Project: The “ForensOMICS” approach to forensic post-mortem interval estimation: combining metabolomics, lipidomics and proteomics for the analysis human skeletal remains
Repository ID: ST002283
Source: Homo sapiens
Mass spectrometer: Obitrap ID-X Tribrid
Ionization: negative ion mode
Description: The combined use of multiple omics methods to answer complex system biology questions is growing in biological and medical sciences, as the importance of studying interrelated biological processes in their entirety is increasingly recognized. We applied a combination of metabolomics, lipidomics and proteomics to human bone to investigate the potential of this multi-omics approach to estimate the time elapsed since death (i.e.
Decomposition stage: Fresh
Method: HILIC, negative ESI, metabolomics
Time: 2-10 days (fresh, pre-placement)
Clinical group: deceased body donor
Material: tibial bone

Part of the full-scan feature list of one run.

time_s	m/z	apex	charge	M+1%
412	1035.728	6.7e4	-	-
412	855.628	5.7e4	-	-
413	593.440	2.0e5	1	33
413	827.564	6.2e4	-	-
413	737.556	3.8e4	-	-
413	619.503	1.5e5	1	48
413	903.614	1.1e5	1	56
413	1017.723	5.2e4	-	-
413	674.501	4.5e4	-	-
413	871.595	3.9e4	-	-
414	899.622	1.5e5	1	72
414	865.661	7.4e4	-	-
414	1015.741	6.8e4	-	-
414	1034.714	5.0e4	-	-
415	986.698	1.4e5	-	-
415	853.635	8.8e4	1	54
415	758.564	6.6e4	-	-
415	563.430	5.6e4	-	-
415	950.737	5.1e4	-	-
415	929.629	4.8e4	1	50
416	639.446	2.1e5	1	34
416	951.669	4.2e4	-	-
416	706.597	4.0e4	-	-
416	764.541	1.6e5	1	57
417	985.695	2.1e5	-	-
417	852.625	1.3e5	-	-
417	890.671	1.1e5	-	-
417	949.733	8.0e4	-	-
417	1042.239	6.6e4	-	-
417	1016.221	6.4e4	1	94
417	1009.696	4.0e4	1	75
417	1043.240	7.5e4	1	91
417	837.604	4.4e4	1	79
417	835.590	4.2e4	-	-
418	923.678	7.3e4	-	-
418	975.754	6.5e4	-	-
418	833.572	4.3e4	-	-
418	1051.717	4.3e4	-	-
418	491.315	4.1e4	-	-
419	683.544	1.4e5	1	44
419	753.586	1.2e5	1	45
419	944.686	4.9e4	-	-
419	965.540	4.7e4	-	-
419	851.621	2.0e5	-	-
419	897.554	1.2e5	1	41
419	783.574	9.1e4	1	53
419	810.566	8.8e4	-	-
419	483.326	6.0e4	-	-
419	1125.890	5.6e4	1	63
419	839.620	5.6e4	1	53
419	701.551	5.3e4	-	-
420	858.645	1.1e5	-	-
420	1017.679	6.7e4	-	-
420	924.681	5.6e4	-	-
420	857.645	5.6e4	-	-
420	891.536	4.2e4	-	-
420	874.647	3.7e4	-	-
420	815.602	3.6e4	-	-
420	825.606	1.7e5	1	66
420	811.628	8.9e4	1	48
420	1059.729	5.3e4	-	-
420	885.603	4.5e4	-	-
420	930.698	4.4e4	-	-
420	439.282	3.9e4	-	-
421	790.557	1.5e5	1	57
421	970.697	5.1e4	-	-
421	789.586	2.1e5	1	41
421	648.369	9.5e4	-	-
421	885.659	8.3e4	1	53
421	726.385	6.0e4	-	-
421	869.652	5.3e4	-	-
421	878.665	4.7e4	-	-
421	684.338	4.4e4	-	-
421	491.249	3.7e4	-	-
422	873.644	5.5e4	-	-
422	871.662	3.9e4	-	-
423	777.586	2.2e5	1	63
423	906.632	5.5e4	-	-
423	370.159	4.0e4	-	-
423	847.588	9.6e4	1	51
423	452.311	5.2e4	-	-
423	1018.682	5.0e4	-	-
424	875.619	1.7e5	1	62
424	681.529	1.6e5	1	42
424	905.629	7.8e4	-	-
425	829.617	1.3e5	-	-
425	809.575	9.9e4	-	-
425	675.388	8.2e4	1	55
425	865.667	8.1e4	-	-
425	862.606	7.4e4	-	-
425	776.599	4.0e4	-	-
425	404.289	3.9e4	-	-
425	1073.703	3.7e4	-	-
426	606.508	8.3e4	1	50
426	788.542	1.2e5	-	-
426	841.593	8.7e4	-	-
426	623.498	5.1e4	-	-
426	1038.705	4.9e4	-	-
427	582.878	5.0e4	-	-
427	901.636	1.6e5	1	55
427	546.464	1.2e5	1	37
427	509.350	6.4e4	-	-
427	596.480	6.4e4	-	-
427	941.591	6.0e4	-	-
427	520.908	4.9e4	-	-
428	556.492	1.5e5	1	41
428	745.560	1.3e5	1	73
428	1096.696	7.9e4	1	60
428	1049.744	6.7e4	1	59
428	841.636	5.3e4	-	-
428	839.619	4.9e4	1	76
428	923.633	4.1e4	-	-
428	897.616	3.9e4	-	-
428	485.271	2.2e5	1	42
428	931.686	1.9e5	1	60
428	1022.715	1.8e5	-	-
428	1017.724	1.8e5	1	47
428	969.680	1.6e5	1	60
428	842.597	1.2e5	1	45
428	947.675	1.2e5	-	-
428	1030.730	1.1e5	-	-
428	795.593	1.1e5	-	-
428	868.613	9.4e4	1	54
428	929.674	9.1e4	-	-
428	689.511	9.1e4	-	-
428	573.483	8.4e4	-	-
428	775.532	8.2e4	1	47
428	1013.743	7.3e4	-	-
428	531.349	7.0e4	-	-
428	993.679	6.9e4	-	-
428	1028.757	6.7e4	-	-
428	445.220	6.6e4	-	-
428	880.658	6.4e4	-	-
428	696.545	6.4e4	-	-
428	477.268	6.3e4	-	-
428	431.191	6.3e4	-	-
428	876.662	6.3e4	-	-
428	649.371	5.9e4	-	-
428	377.243	5.8e4	-	-
428	380.271	5.7e4	-	-
428	559.306	5.7e4	-	-
428	438.287	5.6e4	-	-
428	561.302	5.6e4	-	-
428	736.548	5.4e4	-	-
428	878.595	5.1e4	-	-
428	836.592	4.6e4	-	-
428	625.449	4.6e4	-	-
428	898.623	4.4e4	-	-
428	852.582	4.3e4	-	-
428	1075.723	4.0e4	-	-
428	827.614	3.9e4	-	-
429	865.638	1.8e5	1	65
429	1031.735	1.8e5	1	65
429	867.652	1.8e5	1	56
429	692.538	1.8e5	-	-
429	379.278	1.7e5	-	-
429	951.706	1.6e5	1	70
429	1016.722	1.5e5	-	-
429	1013.702	1.5e5	1	77
429	761.516	1.5e5	1	49
429	753.548	1.3e5	1	56
429	883.643	1.3e5	1	86
429	812.580	1.2e5	1	44
429	907.686	1.2e5	1	64
429	626.535	1.1e5	1	43
429	908.648	1.0e5	-	-
429	421.297	1.0e5	-	-
429	681.505	9.6e4	1	59
429	1015.743	9.4e4	-	-
429	1047.728	9.1e4	1	69
429	1012.701	9.0e4	-	-
429	570.337	7.6e4	-	-
429	1151.905	7.5e4	1	53
429	716.530	6.7e4	-	-
429	993.713	6.3e4	-	-
429	616.505	5.9e4	-	-
429	534.283	5.6e4	-	-
429	1037.706	5.5e4	-	-
429	967.607	5.1e4	-	-
429	377.300	4.9e4	-	-
429	859.587	4.8e4	-	-
429	1042.733	3.9e4	-	-
429	914.682	3.7e4	-	-
430	893.668	2.1e5	1	60
430	978.686	2.1e5	-	-
430	1065.778	2.0e5	1	73
430	455.248	2.0e5	1	31
430	544.311	1.8e5	1	31
430	1056.752	1.2e5	1	80
430	882.632	1.1e5	-	-
430	855.611	9.8e4	1	80
430	452.921	9.7e4	-	-
430	1055.747	8.0e4	-	-
430	931.644	5.4e4	-	-
430	508.874	4.8e4	-	-
430	880.614	4.7e4	-	-
430	924.639	4.6e4	-	-
430	949.589	4.1e4	-	-
430	411.268	4.1e4	-	-
430	725.555	4.0e4	-	-
430	854.591	3.9e4	-	-
430	1043.749	3.6e4	-	-
430	378.917	2.2e5	-	-
430	446.904	1.1e5	-	-
430	955.607	1.0e5	1	58
430	384.933	1.0e5	-	-
430	514.891	8.9e4	-	-
430	600.518	8.4e4	-	-
430	994.684	6.8e4	-	-
430	835.589	6.3e4	-	-
430	877.592	5.2e4	-	-
430	885.602	4.9e4	-	-
430	588.895	3.9e4	-	-
431	762.562	8.5e4	-	-
431	440.887	6.7e4	-	-
431	617.508	4.8e4	-	-
431	903.611	4.3e4	-	-
431	508.348	2.3e5	-	-
431	786.562	1.7e5	1	51
431	801.548	8.8e4	1	70
431	875.659	8.1e4	-	-
431	781.572	6.5e4	-	-
431	633.341	5.8e4	-	-
431	1035.765	4.3e4	-	-
431	741.513	3.7e4	-	-
432	1031.689	6.1e4	-	-
432	650.367	6.0e4	-	-
432	722.512	5.6e4	-	-
432	482.331	5.3e4	-	-
432	838.601	5.2e4	-	-
433	913.635	2.1e5	1	63
433	723.567	7.5e4	-	-
433	1067.717	5.3e4	-	-
433	667.513	1.1e5	1	59
433	932.715	1.0e5	-	-
434	1029.681	1.0e5	1	52
434	857.646	6.8e4	-	-
434	726.385	6.5e4	-	-
434	981.623	5.8e4	1	53
434	837.604	5.2e4	-	-
434	757.560	4.1e4	-	-
434	790.588	1.1e5	-	-
434	1016.738	8.1e4	-	-
434	975.751	7.9e4	-	-
434	527.288	6.5e4	-	-
434	697.408	6.3e4	-	-
434	676.391	5.3e4	-	-
434	930.701	5.1e4	-	-
434	970.701	4.9e4	-	-
434	781.544	4.1e4	-	-
435	753.586	7.0e4	1	57
435	767.528	5.6e4	-	-
435	751.571	4.0e4	-	-
436	451.309	1.6e5	-	-
436	861.604	1.2e5	-	-
436	481.329	1.6e5	-	-
436	369.157	1.5e5	1	25
436	636.479	1.5e5	1	39
436	761.516	1.3e5	1	30
436	607.504	9.6e4	-	-
436	519.389	7.2e4	-	-
436	739.534	6.4e4	-	-
436	1051.720	6.3e4	-	-
436	560.347	6.0e4	-	-
436	773.376	4.7e4	1	57
436	687.430	4.1e4	-	-
436	662.502	4.0e4	-	-
436	865.592	3.8e4	-	-
437	863.619	5.7e4	-	-
438	875.619	1.4e5	1	70
438	772.374	6.4e4	-	-
438	1139.899	3.6e4	-	-
438	615.493	1.4e5	1	54
438	712.480	8.7e4	1	52
438	943.607	4.4e4	-	-
439	741.550	7.8e4	1	46
439	666.490	7.4e4	-	-
439	552.497	5.3e4	-	-
439	864.622	4.0e4	-	-
439	763.529	3.6e4	-	-
440	789.584	2.1e5	-	-
440	763.597	1.4e5	1	52
440	804.604	1.1e5	-	-
440	637.514	5.0e4	-	-
440	1057.709	4.9e4	-	-
440	466.301	4.2e4	-	-
440	720.408	3.8e4	-	-
440	901.636	1.3e5	-	-
440	787.531	8.8e4	-	-
440	856.565	5.9e4	-	-
441	606.322	6.2e4	1	34
441	783.560	5.2e4	-	-
441	439.282	4.4e4	-	-
441	521.492	8.0e4	-	-
441	887.660	7.4e4	1	61
441	986.743	6.2e4	-	-
441	877.597	3.8e4	-	-
442	594.508	1.2e5	1	37
442	890.639	9.9e4	-	-
442	1055.698	9.6e4	1	62
442	839.620	7.3e4	-	-
442	932.689	5.0e4	-	-
442	800.610	4.4e4	-	-
442	1001.681	4.4e4	-	-
442	878.598	4.3e4	-	-
442	825.644	3.7e4	-	-
442	835.623	1.9e5	1	64
442	934.652	1.1e5	-	-
442	777.547	9.5e4	-	-
442	582.508	4.4e4	-	-
442	904.694	3.7e4	-	-
443	559.345	1.5e5	-	-
443	789.546	1.4e5	1	57
443	814.594	1.2e5	1	53
443	916.693	6.5e4	-	-
443	865.589	5.7e4	-	-
443	855.609	4.9e4	-	-
443	1030.728	4.0e4	-	-
444	563.429	1.1e5	1	34
444	914.681	6.2e4	-	-
444	914.532	2.0e5	1	43
444	1027.756	1.1e5	-	-
444	908.514	9.9e4	1	54
444	982.519	7.0e4	1	57
444	976.501	6.3e4	-	-
444	958.708	5.3e4	-	-
444	807.560	5.2e4	-	-
444	830.522	5.1e4	-	-
444	931.644	4.9e4	-	-
444	698.517	4.0e4	-	-
444	491.400	3.9e4	-	-
444	930.707	3.7e4	-	-
445	809.574	1.7e5	1	53
445	1023.767	1.5e5	1	81
445	768.529	1.3e5	1	49
445	892.656	1.3e5	-	-
445	755.529	8.0e4	-	-
445	836.515	7.1e4	-	-
445	1050.786	1.4e5	-	-
445	955.605	4.5e4	-	-
446	1012.768	8.3e4	-	-
446	869.642	3.6e4	-	-
446	913.635	2.0e5	1	62
446	891.652	1.7e5	-	-
446	815.562	1.2e5	1	60
446	439.352	4.5e4	-	-
446	981.621	3.9e4	-	-
447	837.642	1.9e5	1	62
447	865.532	6.6e4	-	-
447	1067.849	3.9e4	1	69
448	1049.783	2.2e5	-	-
448	905.551	2.1e5	1	39
448	715.569	1.9e5	1	50
448	738.585	1.7e5	-	-
448	688.390	1.5e5	-	-
448	1011.763	1.5e5	-	-
448	932.716	9.2e4	-	-
448	856.537	8.5e4	1	57
448	821.570	7.5e4	-	-
448	599.327	5.9e4	-	-
448	863.533	5.8e4	-	-
448	1009.537	5.0e4	-	-
448	792.585	5.0e4	-	-
448	771.552	5.0e4	-	-
448	767.528	4.8e4	-	-
448	618.351	4.5e4	-	-
448	934.530	1.7e5	1	55
448	863.658	1.6e5	1	59
448	859.663	1.3e5	1	74
448	827.560	8.0e4	-	-
448	847.590	7.4e4	-	-
448	1002.516	7.2e4	-	-
448	833.552	6.9e4	1	57
448	979.556	6.3e4	-	-
448	864.621	5.8e4	-	-
448	973.538	5.7e4	1	78
449	452.311	5.2e4	-	-
449	1070.505	4.5e4	-	-
449	1008.535	7.6e4	-	-
449	922.577	3.7e4	-	-
450	871.662	1.1e5	1	70
450	862.530	7.0e4	-	-
450	727.534	5.6e4	-	-
450	822.571	4.3e4	-	-
450	863.620	4.3e4	-	-
451	519.404	2.3e5	1	30
451	530.368	1.4e5	1	41
451	913.683	1.1e5	-	-
451	799.607	8.6e4	1	56
451	755.460	4.5e4	-	-
451	517.298	4.1e4	-	-
451	1018.760	3.8e4	-	-
452	959.716	2.3e5	-	-
452	473.398	1.2e5	1	42
452	978.727	1.1e5	-	-
452	958.719	8.8e4	-	-
452	509.350	5.2e4	-	-
452	880.613	4.1e4	-	-
452	848.593	4.1e4	-	-
452	1034.792	5.5e4	-	-
